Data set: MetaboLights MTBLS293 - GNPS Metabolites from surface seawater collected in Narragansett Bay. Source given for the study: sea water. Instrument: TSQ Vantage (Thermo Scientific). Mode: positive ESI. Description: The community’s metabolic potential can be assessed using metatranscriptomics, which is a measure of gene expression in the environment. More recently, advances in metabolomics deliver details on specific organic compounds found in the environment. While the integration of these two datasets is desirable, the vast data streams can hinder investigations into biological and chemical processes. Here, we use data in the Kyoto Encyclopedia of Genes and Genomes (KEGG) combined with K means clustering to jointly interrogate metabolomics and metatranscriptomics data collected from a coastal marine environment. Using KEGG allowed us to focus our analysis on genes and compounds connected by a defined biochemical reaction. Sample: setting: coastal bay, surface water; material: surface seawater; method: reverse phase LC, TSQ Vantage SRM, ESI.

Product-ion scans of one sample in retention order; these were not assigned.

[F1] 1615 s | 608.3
very strong: m/z 591.2
strong: m/z 198.1; 531.2; 548.2; 549.3
medium: m/z 371.2; 411.0; 535.6; 536.3; 547.3; 559.1; 563.3; 576.3; 577.4; 590.2
weak: m/z 260.0; 283.4; 298.4; 352.4; 433.1; 449.3; 454.3; 471.5; 487.7; 503.2; 507.2; 515.3; 516.1; 525.9; 540.0; 550.2; 559.7; 573.5; 581.0; 591.8; 598.8

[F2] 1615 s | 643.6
very strong: m/z 528.2; 625.5
strong: m/z 211.1; 212.2; 359.4; 365.3; 414.6; 433.6; 439.2; 453.5; 474.3; 506.7; 517.2; 555.9; 575.1; 590.2; 600.3; 607.3; 608.2; 613.1; 624.9; 643.5
medium: m/z 233.1; 333.2; 336.3; 348.0; 383.3; 428.9; 458.8; 481.3; 508.2; 561.9; 583.5; 585.4; 589.3; 616.8

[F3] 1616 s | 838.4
very strong: m/z 777.5
strong: m/z 778.3; 838.1; 838.7
medium: m/z 372.1; 541.0; 561.5; 563.5; 583.4; 611.3; 632.6; 636.8; 661.5; 717.3; 721.3; 776.8; 778.8; 779.6; 793.4; 806.5; 819.1
weak: m/z 301.2; 336.1; 427.6; 455.7; 490.9; 506.5; 552.5; 555.5; 639.3; 680.8; 694.9; 718.6; 732.4; 792.2; 820.6

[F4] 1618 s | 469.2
very strong: m/z 451.1; 469.4
strong: m/z 387.4; 400.9; 409.2; 410.9; 450.2; 452.4
medium: m/z 168.2; 240.3; 253.4; 261.2; 286.4; 290.3; 292.4; 305.2; 307.0; 309.3; 311.2; 313.0; 319.1; 332.7; 337.5; 343.1; 355.9; 384.7; 397.2; 404.4; 406.4; 408.6; 424.4; 425.1; 426.4; 427.1; 428.1; 441.6

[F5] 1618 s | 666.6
very strong: m/z 607.4
strong: m/z 366.6; 417.3; 456.2; 547.4; 599.1; 625.6; 631.0; 649.4; 666.8
medium: m/z 313.3; 340.1; 347.4; 355.1; 371.5; 402.2; 405.3; 433.4; 445.2; 460.2; 481.8; 485.1; 489.0; 491.3; 526.3; 563.3; 578.2; 585.6; 586.3; 599.8; 600.3; 608.6; 624.3; 635.9; 642.5; 650.3

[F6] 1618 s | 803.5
very strong: m/z 803.5
strong: m/z 393.1; 743.5
medium: m/z 269.0; 381.2; 555.3; 627.5; 631.3; 683.4; 720.5; 726.5; 735.1; 765.5; 774.7; 785.9; 794.2
weak: m/z 327.4; 463.1; 469.2; 488.6; 507.1; 518.0; 528.3; 544.9; 546.4; 549.1; 559.0; 573.4; 575.7; 613.5; 659.1; 681.2; 719.0; 721.4; 742.3; 766.6

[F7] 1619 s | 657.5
very strong: m/z 319.3; 657.3
strong: m/z 375.4; 454.0; 551.4; 588.5; 589.1; 599.3; 611.3; 639.0
medium: m/z 281.1; 306.3; 320.3; 334.4; 350.3; 353.3; 363.2; 379.3; 388.8; 405.3; 431.5; 439.2; 444.2; 457.6; 463.1; 497.1; 507.1; 520.7; 536.3; 541.0; 553.0; 577.3; 604.0; 612.4; 628.3; 640.5

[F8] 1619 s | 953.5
very strong: m/z 953.4
weak: m/z 651.4; 652.0; 654.9; 677.1; 678.3; 679.7; 705.5; 842.4; 892.4; 923.6; 934.8

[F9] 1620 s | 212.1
very strong: m/z 170.1; 212.1
strong: m/z 93.9; 118.9; 195.1
medium: m/z 152.2; 194.0
weak: m/z 169.5

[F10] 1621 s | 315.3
very strong: m/z 241.1
strong: m/z 185.0; 259.0
medium: m/z 315.3
weak: m/z 240.4; 297.1

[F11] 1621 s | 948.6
very strong: m/z 948.6
medium: m/z 573.0; 618.1; 645.2; 665.7; 857.2; 930.0
weak: m/z 319.5; 521.9; 571.5; 573.6; 574.2; 599.1; 599.6; 615.4; 619.0; 619.9; 637.5; 676.4; 683.2; 691.2; 701.4; 733.7; 745.4; 777.4; 811.5; 827.3; 847.3; 878.4; 887.5; 915.2; 945.8

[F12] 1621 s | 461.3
very strong: m/z 293.1; 461.4
strong: m/z 380.3; 442.3
medium: m/z 155.1; 294.0; 319.4; 334.4; 335.2; 348.8; 378.7; 379.5; 389.0; 393.2; 401.1; 403.3; 415.6; 443.2; 444.3
weak: m/z 282.3; 283.2; 288.1; 310.2; 333.2; 336.3; 343.2; 375.3; 376.5; 392.5; 406.4; 411.3; 416.6; 418.0; 419.1; 425.5; 447.0

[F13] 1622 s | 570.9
very strong: m/z 316.9
medium: m/z 488.3; 525.3; 534.9; 552.2; 553.3; 570.5
weak: m/z 231.0; 232.1; 315.0; 318.1; 321.1; 335.4; 341.4; 345.4; 357.9; 366.3; 375.1; 392.2; 403.2; 407.1; 409.8; 424.3; 434.2; 435.2; 444.9; 446.8; 459.4; 464.4; 465.3; 471.2; 512.6; 524.2; 526.5; 527.8; 547.7

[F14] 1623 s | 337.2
very strong: m/z 319.2; 337.2
strong: m/z 109.0; 137.1; 163.2; 226.2; 256.1; 267.3; 295.2; 301.2; 318.4; 322.3; 323.2
medium: m/z 121.1; 123.2; 165.0; 177.1; 181.1; 189.1; 191.1; 199.2; 200.1; 203.1; 215.2; 219.0; 224.2; 233.0; 254.3; 255.2; 266.4; 268.9; 275.5; 279.0; 281.2; 309.3; 311.9

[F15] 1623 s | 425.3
very strong: m/z 425.3
strong: m/z 281.3; 357.0
medium: m/z 257.3; 287.6; 319.2; 343.1; 344.5; 365.3; 368.7; 383.2; 389.0; 397.2; 407.2
weak: m/z 145.3; 168.0; 227.4; 240.2; 247.0; 255.2; 263.2; 266.9; 282.4; 297.3; 299.4; 323.3; 323.8; 338.4; 341.2; 342.3; 364.1; 369.2; 382.4; 383.7; 400.4; 408.3

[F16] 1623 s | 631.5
very strong: m/z 253.0; 319.2; 375.3; 631.5
strong: m/z 523.4; 571.4; 613.4
medium: m/z 186.9; 207.2; 269.1; 313.1; 347.2; 381.4; 386.7; 391.3; 396.8; 403.4; 418.1; 464.5; 489.3; 491.3; 495.1; 511.3; 545.2; 546.0; 549.1; 557.4; 562.6; 563.9; 568.7; 572.3; 573.5; 574.2; 595.4; 603.3; 614.2

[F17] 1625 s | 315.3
very strong: m/z 242.0
strong: m/z 241.0
medium: m/z 185.1; 186.0; 259.0; 260.0

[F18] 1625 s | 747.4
very strong: m/z 337.3; 729.4
strong: m/z 432.4; 573.3; 587.3; 620.4; 628.3; 643.7; 685.6; 687.6; 689.5
medium: m/z 275.0; 313.4; 385.4; 391.3; 410.9; 419.4; 420.4; 430.9; 493.3; 521.5; 522.5; 561.4; 574.5; 583.4; 609.0; 621.3; 627.6; 634.4; 647.3; 661.6; 665.2; 674.2; 686.6; 701.6; 728.3

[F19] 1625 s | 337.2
very strong: m/z 256.2
strong: m/z 321.3
medium: m/z 209.9; 303.3; 319.6; 320.2; 337.2
weak: m/z 123.1; 156.0; 161.1; 162.2; 179.1; 185.0; 186.2; 207.3; 212.1; 218.3; 219.4; 221.8; 228.0; 236.5; 240.3; 242.0; 247.3; 249.6; 253.4; 255.1; 279.1; 287.4; 288.3; 295.2; 296.2; 298.2; 302.1; 310.6; 311.5

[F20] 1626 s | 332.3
very strong: m/z 315.2; 332.2
strong: m/z 250.1; 314.2
medium: m/z 200.2; 214.3; 240.3; 249.3; 250.6; 257.1; 264.1; 273.2; 276.0; 290.1; 318.2
weak: m/z 150.1; 166.9; 172.0; 178.0; 192.9; 205.4; 212.2; 215.3; 227.1; 229.1; 230.3; 235.3; 248.3; 256.3; 261.3; 262.2; 269.4; 291.1; 292.2; 316.2

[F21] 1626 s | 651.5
very strong: m/z 337.2; 514.6; 591.4; 651.3
strong: m/z 357.1; 378.5; 446.4; 446.9; 515.1; 531.4; 582.8; 615.2; 627.9; 632.9; 633.6
medium: m/z 297.1; 305.3; 313.0; 393.1; 465.0; 475.4; 483.1; 500.5; 505.3; 520.4; 526.1; 565.0; 577.2; 580.4; 592.3; 593.6; 594.9; 595.7; 605.5; 607.4; 619.3

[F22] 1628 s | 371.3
very strong: m/z 146.8; 259.1
strong: m/z 128.9; 241.0; 371.2
medium: m/z 111.0; 220.2; 290.3; 328.1; 329.0; 344.2; 353.2; 354.4
weak: m/z 148.9; 159.1; 197.2; 228.1; 232.3; 234.9; 239.3; 240.1; 253.2; 266.4; 285.4; 289.0; 300.5; 301.1; 302.6; 303.1; 304.2; 313.2; 330.4; 335.4; 337.5; 355.1; 356.5

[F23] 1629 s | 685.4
very strong: m/z 576.3; 602.6; 639.1; 667.3; 685.7
strong: m/z 271.3; 316.7; 332.2; 357.3; 380.2; 422.7; 442.6; 447.2; 449.4; 461.9; 473.4; 498.9; 500.0; 507.3; 518.7; 544.1; 549.3; 553.4; 555.8; 556.7; 558.6; 559.6; 603.4; 604.2; 611.3; 614.8; 617.9; 641.5; 645.6; 657.2; 668.2

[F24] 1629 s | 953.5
very strong: m/z 679.3
strong: m/z 677.3
medium: m/z 517.2; 651.3; 791.4; 953.7
weak: m/z 405.1; 515.2; 680.5; 705.3

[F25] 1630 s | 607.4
very strong: m/z 589.4
strong: m/z 497.3; 515.3; 533.3; 536.4; 547.2; 607.4
medium: m/z 239.1; 241.0; 257.4; 283.2; 299.3; 308.3; 331.2; 333.2; 335.2; 349.3; 353.3; 363.4; 365.4; 379.5; 413.3; 415.4; 419.4; 445.3; 447.4; 448.3; 479.2; 483.3; 492.2; 535.9; 538.3; 548.4; 551.4; 571.4; 579.5

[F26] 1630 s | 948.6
very strong: m/z 574.3; 647.5; 755.0; 812.8; 880.6; 888.6; 930.7
strong: m/z 331.2; 469.5; 497.7; 525.5; 547.3; 618.8; 629.5; 640.7; 658.6; 664.4; 676.6; 712.0; 771.6; 784.6; 790.4; 805.6; 829.3; 864.5
medium: m/z 335.5; 476.4; 511.7; 571.1; 646.2; 684.9; 735.6; 752.2; 778.6; 822.6; 844.2

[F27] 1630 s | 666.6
very strong: m/z 607.3
strong: m/z 410.8; 577.1; 584.3; 598.6; 599.5; 606.2; 617.2; 621.3; 648.4; 649.3; 666.3
medium: m/z 256.1; 259.8; 310.0; 362.0; 369.2; 375.3; 411.3; 462.5; 470.1; 494.8; 509.4; 528.9; 530.6; 534.1; 546.5; 547.3; 553.3; 555.1; 561.4; 581.5; 586.6; 620.7; 630.8; 631.5

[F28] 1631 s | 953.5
very strong: m/z 679.3; 680.3
strong: m/z 678.3
medium: m/z 518.3; 677.3; 792.4
weak: m/z 405.1; 406.1; 515.4; 516.3; 517.3; 651.3; 652.3; 706.5; 791.5

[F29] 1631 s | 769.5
very strong: m/z 607.3; 751.1; 769.5
strong: m/z 379.0; 423.1; 513.5; 583.2; 607.9; 627.3; 661.2; 686.7; 695.9; 697.6; 722.9; 727.3; 741.5
medium: m/z 418.8; 425.3; 436.3; 449.2; 454.7; 490.8; 493.4; 532.3; 558.4; 565.2; 639.4; 646.9; 677.3; 687.4; 695.3; 700.6; 701.3; 709.5; 724.6; 731.3

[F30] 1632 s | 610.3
very strong: m/z 591.2; 592.2
strong: m/z 532.3
medium: m/z 531.2; 549.3; 550.2; 593.2
weak: m/z 259.1; 331.1; 340.4; 345.2; 347.5; 514.2; 515.2; 516.3; 517.4; 518.4; 523.5; 524.6; 537.3; 538.4; 551.3; 559.2; 560.3; 577.4; 578.3

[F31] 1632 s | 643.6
very strong: m/z 357.1; 477.0; 588.9; 626.2; 626.7
strong: m/z 263.3; 272.3; 334.1; 339.1; 379.1; 382.5; 383.2; 395.5; 418.7; 437.1; 456.4; 469.2; 474.4; 476.1; 478.4; 508.7; 516.2; 518.0; 521.1; 532.1; 540.4; 544.3; 562.7; 567.5; 569.0; 571.3; 584.5; 585.5; 599.0; 600.4; 601.6

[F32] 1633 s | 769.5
very strong: m/z 634.6; 702.6
strong: m/z 326.3; 359.2; 388.5; 415.6; 422.2; 430.8; 441.1; 446.8; 497.3; 498.6; 566.8; 580.4; 587.6; 588.4; 602.3; 701.5; 709.7; 717.4; 724.0; 734.1; 736.6; 752.2; 753.0
medium: m/z 313.7; 324.8; 361.5; 407.4; 490.6; 513.1; 578.4; 632.8; 684.8; 712.6; 738.7

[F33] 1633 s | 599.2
very strong: m/z 271.1; 311.3; 581.2
strong: m/z 345.1; 373.2; 430.5; 463.1; 499.4; 535.0; 538.8; 553.4; 580.2; 599.4
medium: m/z 241.1; 272.3; 289.1; 341.2; 367.2; 369.2; 421.4; 431.1; 432.6; 457.1; 462.5; 493.5; 516.3; 519.5; 531.2; 531.7; 535.5; 540.4; 547.0; 563.1; 571.6; 582.0; 582.6

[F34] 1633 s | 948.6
very strong: m/z 653.7; 867.7; 889.5
strong: m/z 542.2; 576.7; 664.5; 693.6; 789.8; 871.3; 881.6; 903.7; 915.5; 916.2; 917.4
medium: m/z 363.0; 395.4; 422.2; 458.5; 595.4; 608.1; 615.5; 647.0; 647.6; 651.1; 657.4; 697.6; 761.2; 771.0; 849.6
weak: m/z 384.7; 431.0; 673.5; 709.5; 730.6

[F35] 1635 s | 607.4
very strong: m/z 591.2
strong: m/z 531.4; 589.4; 590.3
medium: m/z 198.2; 255.3; 260.0; 308.8; 331.3; 334.4; 351.3; 428.5; 492.5; 509.4; 516.5; 534.7; 536.1; 540.4; 548.5; 549.3; 572.5; 576.4; 607.5
weak: m/z 257.2; 259.2; 277.2; 355.2; 371.1; 372.8; 459.4; 483.1; 525.7; 535.5; 550.4; 571.3; 592.8

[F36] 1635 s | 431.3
very strong: m/z 362.8; 413.2
strong: m/z 431.3
medium: m/z 226.9; 294.9; 311.1; 371.0; 395.0; 414.2
weak: m/z 159.0; 173.1; 201.1; 251.0; 263.4; 267.2; 281.4; 309.4; 313.3; 320.9; 331.6; 332.4; 336.2; 348.5; 350.4; 351.4; 355.5; 362.2; 363.9; 372.3; 373.3; 375.4; 384.7; 387.2; 388.7; 389.7; 403.6

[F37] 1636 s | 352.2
very strong: m/z 352.2
strong: m/z 270.2; 311.1; 334.4; 335.3
medium: m/z 159.3; 165.1; 213.7; 226.3; 228.1; 239.4; 247.2; 251.3; 269.3; 278.2; 293.2; 301.3; 305.2; 309.0; 310.3; 316.9; 323.5; 328.9; 337.3; 343.4
weak: m/z 116.1; 121.1; 193.2; 194.2; 210.9; 230.8; 260.3; 268.1; 295.1; 307.4; 336.4

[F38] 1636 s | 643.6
very strong: m/z 311.2; 439.0; 506.6; 576.1; 598.2; 614.5; 625.2; 643.4
strong: m/z 245.1; 295.1; 314.0; 325.7; 349.3; 390.3; 391.2; 397.4; 433.3; 468.1; 476.2; 481.4; 502.4; 504.7; 507.3; 514.5; 553.5; 561.2; 562.1; 574.7; 575.5; 580.3; 583.0; 597.2; 607.5; 608.6; 615.5; 626.5

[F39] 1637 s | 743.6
very strong: m/z 606.4; 663.3; 683.1; 725.2; 743.8
strong: m/z 293.0; 389.1; 392.0; 417.2; 455.2; 469.1; 469.6; 552.6; 564.4; 581.5; 582.4; 615.2; 649.3; 657.5; 659.7; 661.8; 675.3; 680.6; 685.2; 699.4; 725.9; 726.6; 743.2
medium: m/z 341.6; 367.3; 406.7; 445.1; 563.5; 686.7; 698.6; 711.5

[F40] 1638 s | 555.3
very strong: m/z 311.2; 329.1; 495.2; 537.3; 555.4
strong: m/z 219.3; 369.2; 419.1; 427.0; 428.8; 438.5; 462.6; 480.3; 486.6; 487.1; 508.5; 509.2; 526.6; 536.4; 538.4
medium: m/z 162.2; 255.1; 312.3; 318.7; 339.8; 360.3; 386.3; 391.4; 407.3; 413.3; 475.3; 476.6; 477.5; 494.6; 496.3; 510.2
